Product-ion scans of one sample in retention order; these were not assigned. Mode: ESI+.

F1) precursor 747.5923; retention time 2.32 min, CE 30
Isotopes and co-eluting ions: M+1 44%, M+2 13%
mz_array: [59.061, 92.100, 92.105, 124.106, 169.910, 272.983, 300.821, 408.114, 481.338, 500.933, 588.796, 747.592]
intensity_array: [70, 77, 69, 68, 69, 65, 57, 64, 104, 68, 73, 999]

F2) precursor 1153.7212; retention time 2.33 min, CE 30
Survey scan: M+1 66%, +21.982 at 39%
mz_array: [121.028, 209.994, 216.802, 252.269, 264.269, 274.093, 276.237, 282.279, 379.864, 423.123, 489.492, 502.498, 520.512, 634.763]
intensity_array: [38, 36, 36, 58, 999, 100, 31, 81, 34, 32, 37, 64, 82, 34]

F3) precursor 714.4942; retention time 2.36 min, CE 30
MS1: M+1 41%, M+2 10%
mz_array: [51.922, 92.102, 106.888, 118.087, 118.123, 138.101, 202.099, 235.825, 332.120, 335.027, 646.345]
intensity_array: [35, 77, 42, 43, 999, 39, 39, 39, 39, 36, 51]

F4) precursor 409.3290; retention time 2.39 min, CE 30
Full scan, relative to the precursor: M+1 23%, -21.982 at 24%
mz_array: [59.061, 66.090, 92.105, 409.329]
intensity_array: [125, 129, 496, 999]

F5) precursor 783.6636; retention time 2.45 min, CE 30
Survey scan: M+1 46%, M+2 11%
mz_array: [59.061, 64.997, 92.101, 398.316, 567.646, 688.828]
intensity_array: [999, 80, 259, 93, 106, 105]

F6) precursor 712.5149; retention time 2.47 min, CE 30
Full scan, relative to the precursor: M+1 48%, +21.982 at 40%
mz_array: [59.061, 88.113, 88.860, 92.101, 129.072, 252.838, 599.204]
intensity_array: [48, 999, 32, 113, 38, 35, 38]

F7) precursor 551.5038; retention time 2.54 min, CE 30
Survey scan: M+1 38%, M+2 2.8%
mz_array: [57.071, 59.061, 71.086, 81.071, 85.102, 92.102, 123.117, 208.986, 427.198, 445.262, 471.414, 488.331, 551.503]
intensity_array: [821, 999, 642, 409, 496, 915, 263, 277, 257, 284, 318, 278, 656]

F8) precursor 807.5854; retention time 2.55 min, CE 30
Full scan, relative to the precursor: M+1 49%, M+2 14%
mz_array: [59.061, 65.030, 84.879, 92.105, 125.948, 139.833, 170.137, 359.257, 513.255, 547.953, 632.010, 687.205, 745.029]
intensity_array: [999, 27, 31, 120, 38, 32, 32, 34, 31, 34, 35, 36, 37]

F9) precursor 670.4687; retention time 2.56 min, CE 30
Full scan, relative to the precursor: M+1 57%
mz_array: [51.045, 59.061, 62.983, 91.055, 119.866, 136.150, 270.996, 272.172, 308.297, 322.797, 335.394, 398.830, 552.663, 584.763]
intensity_array: [387, 579, 398, 999, 433, 465, 444, 442, 486, 473, 418, 452, 470, 565]

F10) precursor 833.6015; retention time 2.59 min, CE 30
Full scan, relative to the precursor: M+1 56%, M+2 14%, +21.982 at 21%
mz_array: [59.061, 157.071, 184.073, 332.145, 411.845]
intensity_array: [999, 326, 562, 368, 304]

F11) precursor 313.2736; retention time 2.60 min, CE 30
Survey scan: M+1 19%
mz_array: [57.035, 57.071, 68.076, 71.086, 75.891, 81.071, 83.086, 85.102, 91.055, 95.086, 172.789, 313.274]
intensity_array: [179, 653, 197, 559, 218, 523, 252, 358, 331, 370, 230, 999]

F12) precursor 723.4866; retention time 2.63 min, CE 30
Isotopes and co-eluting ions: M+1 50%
mz_array: [52.022, 59.061, 60.046, 61.056, 91.009, 92.104, 184.074, 719.155]
intensity_array: [54, 999, 56, 60, 77, 131, 87, 88]

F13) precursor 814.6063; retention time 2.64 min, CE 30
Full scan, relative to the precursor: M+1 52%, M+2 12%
mz_array: [57.071, 67.055, 71.086, 81.071, 86.097, 92.100, 92.107, 95.086, 101.886, 125.000, 184.074, 597.816, 629.549, 651.122]
intensity_array: [14, 13, 14, 17, 41, 29, 23, 19, 11, 32, 999, 12, 75, 13]

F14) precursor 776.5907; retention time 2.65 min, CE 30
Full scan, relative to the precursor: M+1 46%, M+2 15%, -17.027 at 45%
mz_array: [57.071, 59.061, 60.082, 67.055, 69.071, 71.087, 81.071, 86.097, 95.086, 109.102, 125.000, 184.074, 312.063, 591.533]
intensity_array: [27, 20, 22, 21, 21, 25, 25, 36, 27, 24, 20, 999, 20, 105]

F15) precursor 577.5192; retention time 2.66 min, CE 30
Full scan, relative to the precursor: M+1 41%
mz_array: [57.071, 59.061, 67.055, 69.071, 71.086, 81.071, 83.086, 85.102, 92.101, 95.086, 97.102, 109.102, 121.102, 577.518]
intensity_array: [909, 246, 457, 606, 732, 827, 719, 488, 289, 999, 640, 666, 335, 745]

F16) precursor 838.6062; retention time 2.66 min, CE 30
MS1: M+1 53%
mz_array: [67.055, 71.086, 81.071, 85.102, 86.097, 91.055, 93.071, 95.086, 109.101, 117.070, 184.074, 184.098, 653.549, 780.553]
intensity_array: [25, 33, 44, 17, 77, 33, 28, 45, 22, 18, 999, 19, 129, 20]

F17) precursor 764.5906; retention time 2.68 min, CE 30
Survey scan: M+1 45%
mz_array: [60.082, 86.097, 92.105, 125.000, 184.074, 579.533, 706.537]
intensity_array: [12, 51, 12, 20, 999, 17, 24]

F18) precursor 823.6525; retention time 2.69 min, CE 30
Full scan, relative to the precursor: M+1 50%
mz_array: [86.097, 92.105, 109.925, 112.053, 184.073, 351.850, 613.532, 783.090]
intensity_array: [49, 80, 23, 23, 999, 25, 25, 28]

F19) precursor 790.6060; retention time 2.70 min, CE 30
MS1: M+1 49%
mz_array: [57.071, 69.071, 71.086, 81.071, 83.086, 86.097, 95.086, 97.102, 109.102, 125.000, 184.073, 605.550, 732.554]
intensity_array: [15, 13, 14, 16, 14, 54, 23, 14, 13, 20, 999, 78, 18]

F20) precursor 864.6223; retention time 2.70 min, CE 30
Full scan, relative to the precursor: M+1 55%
mz_array: [60.082, 86.097, 92.102, 92.107, 125.000, 184.074, 184.108, 185.077, 264.269, 534.807]
intensity_array: [15, 59, 18, 13, 32, 999, 11, 13, 13, 11]

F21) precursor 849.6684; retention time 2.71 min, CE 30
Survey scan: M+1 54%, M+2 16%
mz_array: [60.066, 86.097, 90.945, 92.104, 165.154, 184.073, 400.437, 721.391]
intensity_array: [11, 49, 12, 31, 14, 999, 13, 15]

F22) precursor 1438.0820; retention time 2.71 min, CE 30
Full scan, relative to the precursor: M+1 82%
mz_array: [125.000, 168.810, 184.074, 198.088, 327.907, 732.552]
intensity_array: [44, 21, 999, 22, 20, 25]

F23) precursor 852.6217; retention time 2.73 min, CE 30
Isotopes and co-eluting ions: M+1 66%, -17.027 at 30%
mz_array: [80.870, 86.097, 92.101, 153.022, 175.083, 184.074, 186.077, 275.042, 311.117]
intensity_array: [31, 69, 200, 40, 34, 999, 38, 38, 36]

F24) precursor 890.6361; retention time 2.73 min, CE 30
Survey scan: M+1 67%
mz_array: [86.097, 92.099, 92.105, 125.000, 184.074, 185.076, 187.812, 227.942, 581.400, 587.954, 652.418, 832.580]
intensity_array: [70, 21, 36, 21, 999, 37, 13, 11, 12, 15, 13, 15]

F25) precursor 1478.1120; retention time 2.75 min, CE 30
mz_array: [125.000, 184.074, 779.226, 1035.338, 1195.078, 1308.469]
intensity_array: [66, 999, 39, 39, 38, 48]

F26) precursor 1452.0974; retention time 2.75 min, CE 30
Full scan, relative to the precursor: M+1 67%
mz_array: [100.860, 124.999, 128.828, 167.802, 184.074, 300.689, 371.793, 389.270, 453.497, 538.846, 608.191, 690.309, 708.498, 1142.749]
intensity_array: [77, 69, 67, 68, 999, 102, 76, 82, 79, 99, 80, 80, 94, 94]

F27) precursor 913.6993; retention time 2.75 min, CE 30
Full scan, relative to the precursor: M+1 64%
mz_array: [83.061, 92.102, 184.074, 201.812, 222.066]
intensity_array: [66, 144, 999, 74, 66]

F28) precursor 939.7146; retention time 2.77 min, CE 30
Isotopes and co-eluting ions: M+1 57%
mz_array: [92.104, 113.870, 149.138, 184.073, 415.349]
intensity_array: [320, 59, 65, 999, 58]

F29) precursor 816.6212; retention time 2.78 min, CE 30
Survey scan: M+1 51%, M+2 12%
mz_array: [60.082, 86.097, 125.000, 184.073, 758.566]
intensity_array: [12, 53, 16, 999, 16]

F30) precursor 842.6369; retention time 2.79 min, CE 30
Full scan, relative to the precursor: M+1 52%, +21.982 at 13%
mz_array: [60.082, 86.097, 92.104, 125.000, 184.074, 784.579]
intensity_array: [12, 52, 20, 24, 999, 18]

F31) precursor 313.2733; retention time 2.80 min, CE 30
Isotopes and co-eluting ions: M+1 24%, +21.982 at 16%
mz_array: [57.071, 71.086, 73.055, 81.071, 85.102, 91.055, 103.965, 313.273]
intensity_array: [999, 637, 461, 881, 777, 747, 445, 972]

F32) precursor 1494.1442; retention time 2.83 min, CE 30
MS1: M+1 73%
mz_array: [125.000, 184.074, 185.077, 198.089, 734.561, 760.577]
intensity_array: [53, 999, 33, 12, 26, 14]

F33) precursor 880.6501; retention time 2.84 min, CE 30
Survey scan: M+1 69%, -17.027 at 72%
mz_array: [90.078, 98.998, 184.073, 197.852, 304.175]
intensity_array: [142, 136, 999, 178, 175]

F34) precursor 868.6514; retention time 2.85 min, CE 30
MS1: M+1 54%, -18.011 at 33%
mz_array: [73.073, 86.097, 89.069, 91.014, 92.103, 121.012, 160.188, 184.074, 193.792, 519.061, 645.359, 681.022]
intensity_array: [23, 50, 26, 25, 116, 24, 23, 999, 26, 26, 30, 34]

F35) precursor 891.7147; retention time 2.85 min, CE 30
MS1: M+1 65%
mz_array: [86.097, 92.099, 92.105, 93.112, 162.022, 184.074, 264.270, 293.863, 361.762]
intensity_array: [77, 52, 174, 36, 34, 999, 86, 34, 33]

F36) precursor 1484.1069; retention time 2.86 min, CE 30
mz_array: [108.876, 158.054, 174.190, 184.074, 185.077, 206.788, 348.064, 501.837]
intensity_array: [32, 33, 34, 999, 79, 41, 39, 36]

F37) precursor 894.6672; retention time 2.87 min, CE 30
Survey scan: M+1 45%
mz_array: [86.097, 92.102, 181.134, 181.166, 184.074, 266.894, 521.670, 532.539]
intensity_array: [65, 119, 38, 35, 999, 40, 37, 38]

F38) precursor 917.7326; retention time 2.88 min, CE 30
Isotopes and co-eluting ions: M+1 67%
mz_array: [92.102, 155.035, 176.937, 184.074, 467.951, 739.066, 914.541]
intensity_array: [344, 44, 48, 999, 61, 65, 68]

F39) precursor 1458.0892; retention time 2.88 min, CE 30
mz_array: [119.072, 132.901, 184.073, 351.435, 551.443, 766.845, 856.659, 1160.539]
intensity_array: [440, 465, 999, 421, 481, 453, 511, 475]

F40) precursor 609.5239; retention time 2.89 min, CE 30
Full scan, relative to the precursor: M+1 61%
mz_array: [65.923, 81.070, 92.104, 343.683, 389.720, 407.901, 456.451]
intensity_array: [244, 357, 999, 292, 262, 316, 280]

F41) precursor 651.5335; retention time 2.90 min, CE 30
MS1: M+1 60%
mz_array: [92.100, 92.107, 136.837, 431.686]
intensity_array: [999, 718, 316, 356]

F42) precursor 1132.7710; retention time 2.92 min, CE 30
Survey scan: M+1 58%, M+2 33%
mz_array: [85.061, 92.104, 111.919, 262.252, 264.269, 409.235]
intensity_array: [177, 898, 171, 964, 999, 196]

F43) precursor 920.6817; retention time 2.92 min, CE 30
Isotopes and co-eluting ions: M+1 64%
mz_array: [85.081, 92.106, 103.111, 116.887, 139.921, 184.073, 224.022, 290.091, 632.660]
intensity_array: [182, 202, 175, 213, 189, 999, 190, 195, 207]

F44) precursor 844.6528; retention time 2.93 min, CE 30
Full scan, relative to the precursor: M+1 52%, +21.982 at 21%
mz_array: [60.082, 86.097, 92.101, 125.000, 184.073, 361.020, 659.600, 786.596]
intensity_array: [12, 60, 33, 23, 999, 10, 12, 14]

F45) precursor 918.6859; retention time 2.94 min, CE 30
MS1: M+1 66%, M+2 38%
mz_array: [92.101, 184.074, 264.268, 413.445, 598.887, 878.111]
intensity_array: [130, 784, 999, 143, 169, 157]

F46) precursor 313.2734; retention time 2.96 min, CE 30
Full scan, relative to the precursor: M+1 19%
mz_array: [57.035, 57.071, 71.086, 85.102, 91.055, 95.086, 313.273]
intensity_array: [272, 614, 589, 430, 472, 732, 999]

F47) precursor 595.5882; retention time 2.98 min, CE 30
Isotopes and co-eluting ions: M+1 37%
mz_array: [59.061, 92.102, 282.279]
intensity_array: [999, 36, 17]

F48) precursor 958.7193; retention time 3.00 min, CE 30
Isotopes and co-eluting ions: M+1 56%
mz_array: [92.102, 250.253, 252.268, 262.253, 264.268, 282.281, 414.866, 616.602, 643.356, 892.184]
intensity_array: [304, 281, 103, 133, 999, 159, 78, 157, 102, 92]

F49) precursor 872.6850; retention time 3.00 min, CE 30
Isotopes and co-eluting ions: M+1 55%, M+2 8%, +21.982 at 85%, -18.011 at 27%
mz_array: [86.097, 92.100, 92.106, 121.931, 184.074, 225.198, 258.760, 259.249, 304.133, 390.839, 401.173, 409.819, 652.140, 816.020]
intensity_array: [89, 111, 107, 41, 999, 50, 45, 38, 40, 49, 42, 50, 47, 42]

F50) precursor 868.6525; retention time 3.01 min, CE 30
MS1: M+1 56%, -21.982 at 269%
mz_array: [86.097, 92.102, 129.085, 184.073, 185.077, 550.895]
intensity_array: [42, 88, 25, 999, 36, 32]

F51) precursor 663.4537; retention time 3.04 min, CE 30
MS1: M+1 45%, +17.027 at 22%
mz_array: [55.030, 57.071, 59.061, 92.102, 327.078, 383.141, 439.204, 439.267, 495.266, 551.329, 607.392, 663.449]
intensity_array: [46, 71, 16, 15, 36, 205, 502, 11, 999, 446, 128, 13]

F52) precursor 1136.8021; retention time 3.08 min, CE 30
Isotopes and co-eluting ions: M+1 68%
mz_array: [145.919, 146.038, 190.909, 252.269, 264.269, 265.272, 282.279, 368.390, 602.621, 614.622, 632.634, 656.337, 686.145]
intensity_array: [15, 13, 18, 100, 999, 42, 119, 14, 20, 44, 99, 14, 15]

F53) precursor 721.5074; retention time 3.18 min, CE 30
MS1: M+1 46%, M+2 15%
mz_array: [59.061, 86.097, 92.103, 114.913, 184.074, 185.077, 337.066, 580.536, 649.468, 670.207]
intensity_array: [999, 17, 64, 17, 212, 33, 20, 31, 19, 21]

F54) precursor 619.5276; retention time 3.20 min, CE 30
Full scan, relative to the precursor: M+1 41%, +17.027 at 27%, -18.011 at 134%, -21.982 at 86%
mz_array: [59.061, 92.103, 130.969, 184.166, 619.527]
intensity_array: [142, 613, 85, 83, 999]

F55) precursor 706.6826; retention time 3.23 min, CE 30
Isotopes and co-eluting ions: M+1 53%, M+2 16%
mz_array: [59.061, 92.100, 92.106, 184.073, 249.186, 298.317, 299.696, 534.896]
intensity_array: [999, 76, 88, 373, 44, 41, 38, 43]

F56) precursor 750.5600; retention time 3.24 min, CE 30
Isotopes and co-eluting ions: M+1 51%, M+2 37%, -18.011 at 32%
mz_array: [59.061, 88.113, 91.055, 92.105, 102.129, 118.123, 184.075]
intensity_array: [12, 999, 14, 73, 19, 15, 33]

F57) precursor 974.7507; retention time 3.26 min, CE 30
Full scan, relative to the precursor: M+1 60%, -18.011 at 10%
mz_array: [92.102, 252.268, 264.269, 282.280, 367.004, 439.325, 445.224, 481.255, 632.632, 882.209, 912.483]
intensity_array: [87, 106, 999, 102, 27, 26, 28, 24, 68, 29, 27]

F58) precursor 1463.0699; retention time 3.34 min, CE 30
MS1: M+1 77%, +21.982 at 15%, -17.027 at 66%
mz_array: [104.030, 115.056, 324.051, 591.533, 603.534, 617.540, 708.466]
intensity_array: [392, 478, 561, 956, 999, 566, 484]

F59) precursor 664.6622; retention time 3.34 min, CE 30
mz_array: [64.908, 65.011, 181.124, 183.108, 264.268, 278.285, 384.143, 415.117, 439.202, 440.207, 495.265, 496.270, 552.330]
intensity_array: [104, 127, 107, 135, 999, 581, 174, 134, 155, 484, 354, 712, 412]

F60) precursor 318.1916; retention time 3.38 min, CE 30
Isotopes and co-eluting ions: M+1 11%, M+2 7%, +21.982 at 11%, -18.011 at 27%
mz_array: [99.045, 101.060, 122.877, 131.961, 132.004, 302.093]
intensity_array: [983, 999, 661, 677, 670, 884]

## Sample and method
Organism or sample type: Homo sapiens
Mass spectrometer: Thermo Q Exactive Orbitrap
Material: melanoma cells
Extract: methanol
Strain: A375
Method: positive ion mode, C18 reversed phase
This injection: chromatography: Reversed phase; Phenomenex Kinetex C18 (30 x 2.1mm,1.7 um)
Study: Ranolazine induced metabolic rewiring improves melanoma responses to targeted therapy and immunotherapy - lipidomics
